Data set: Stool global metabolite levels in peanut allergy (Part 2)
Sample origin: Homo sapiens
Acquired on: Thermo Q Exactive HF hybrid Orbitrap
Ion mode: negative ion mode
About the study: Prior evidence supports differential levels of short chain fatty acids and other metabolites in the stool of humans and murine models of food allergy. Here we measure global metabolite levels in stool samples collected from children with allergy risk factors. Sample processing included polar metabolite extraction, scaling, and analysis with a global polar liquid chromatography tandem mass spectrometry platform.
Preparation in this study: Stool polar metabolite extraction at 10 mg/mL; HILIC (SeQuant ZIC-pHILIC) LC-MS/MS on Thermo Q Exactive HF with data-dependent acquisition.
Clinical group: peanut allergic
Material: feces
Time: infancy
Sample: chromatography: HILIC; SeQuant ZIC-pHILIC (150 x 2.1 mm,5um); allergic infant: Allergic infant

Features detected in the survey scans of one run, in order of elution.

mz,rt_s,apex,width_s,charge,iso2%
136.0339,433,1.7e5,10,-,-
71.0127,433,1.2e5,30,-,-
135.0018,433,8.9e4,18,-,-
291.0984,433,8.4e4,29,-,-
115.0393,433,5.8e4,15,-,-
122.0319,433,4.6e4,23,-,-
116.9275,433,4.6e4,16,-,-
133.0498,434,1.3e5,9,-,-
204.0871,434,8.4e4,37,-,-
325.0132,434,5.3e4,21,-,-
219.1056,434,4.8e4,8,-,-
94.9627,434,4.3e4,41,-,-
113.0347,436,1.4e5,16,-,-
157.0126,436,1.3e5,21,-,-
115.0756,436,1.2e5,14,-,-
161.0076,436,6.4e4,15,-,-
159.0293,438,2.0e5,26,-,-
143.0455,438,1.5e5,18,-,-
151.0054,438,1.4e5,22,-,-
117.0549,438,1.0e5,22,-,-
108.0527,438,9.5e4,21,-,-
512.1999,438,8.8e4,18,-,-
235.1699,438,7.3e4,18,-,-
113.0235,438,7.0e4,26,-,-
128.0341,438,6.9e4,11,-,-
387.1414,438,6.6e4,13,-,-
223.0458,438,4.7e4,11,-,-
74.9896,438,4.5e4,14,-,-
187.0718,439,3.5e5,19,-,-
87.0077,439,2.3e5,23,-,-
172.0609,439,1.8e5,36,-,-
135.0113,439,1.8e5,8,-,-
947.3597,439,1.6e5,17,-,-
144.9748,439,1.4e5,18,-,-
372.1231,439,1.3e5,38,-,-
116.0708,439,7.5e4,24,-,-
224.0410,439,7.3e4,18,-,-
108.0209,439,6.0e4,15,-,-
358.1982,439,5.2e4,13,-,-
237.0370,439,4.7e4,15,-,-
